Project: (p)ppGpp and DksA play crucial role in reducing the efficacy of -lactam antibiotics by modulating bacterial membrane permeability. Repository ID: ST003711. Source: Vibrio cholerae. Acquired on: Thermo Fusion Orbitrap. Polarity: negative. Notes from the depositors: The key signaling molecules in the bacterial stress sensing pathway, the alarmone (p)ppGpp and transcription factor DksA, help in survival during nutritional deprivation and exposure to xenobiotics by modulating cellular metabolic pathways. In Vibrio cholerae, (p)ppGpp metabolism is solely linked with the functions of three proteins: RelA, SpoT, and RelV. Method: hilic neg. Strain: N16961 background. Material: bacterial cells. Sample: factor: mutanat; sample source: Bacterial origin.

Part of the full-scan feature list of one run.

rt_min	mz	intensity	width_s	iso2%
6.09	175.0247	1.2e4	12	-
6.09	156.0665	1.2e4	19	-
6.09	302.1360	1.2e4	16	-
6.09	125.0243	1.1e4	9	-
6.09	187.0248	1.1e4	7	-
6.09	132.9997	1.0e4	11	-
6.09	163.0247	5.5e3	19	-
6.12	562.0949	4.9e4	7	-
6.12	574.0595	3.8e4	9	-
6.12	134.8647	3.4e4	11	-
6.12	523.1684	3.2e4	7	-
6.12	233.0304	3.1e4	7	-
6.12	145.0141	2.8e4	12	-
6.12	134.8659	2.7e4	9	-
6.12	123.9020	2.6e4	11	-
6.12	257.0069	2.6e4	14	-
6.12	226.9963	2.4e4	11	-
6.12	231.0988	2.3e4	7	-
6.12	136.8631	1.9e4	7	-
6.12	260.0889	1.6e4	12	-
6.12	304.0611	1.6e4	7	-
6.12	406.5429	1.6e4	9	-
6.12	389.0791	1.5e4	7	-
6.12	186.0408	1.1e4	12	-
6.12	374.1571	1.0e4	7	-
6.12	125.8993	1.0e4	11	-
6.12	125.9001	9.8e3	12	-
6.12	166.0226	5.9e3	28	-
6.14	589.2102	5.7e4	7	-
6.14	459.6837	4.2e4	7	-
6.14	98.9557	3.6e4	7	-
6.14	330.0611	3.5e4	11	-
6.14	343.0501	2.5e4	7	-
6.14	464.0983	2.5e4	7	-
6.14	421.0352	2.4e4	9	-
6.14	423.0333	2.2e4	9	-
6.14	274.1047	1.6e4	9	-
6.14	510.1445	1.2e4	7	-
6.14	600.0511	1.2e4	7	-
6.14	185.0568	1.0e4	11	-
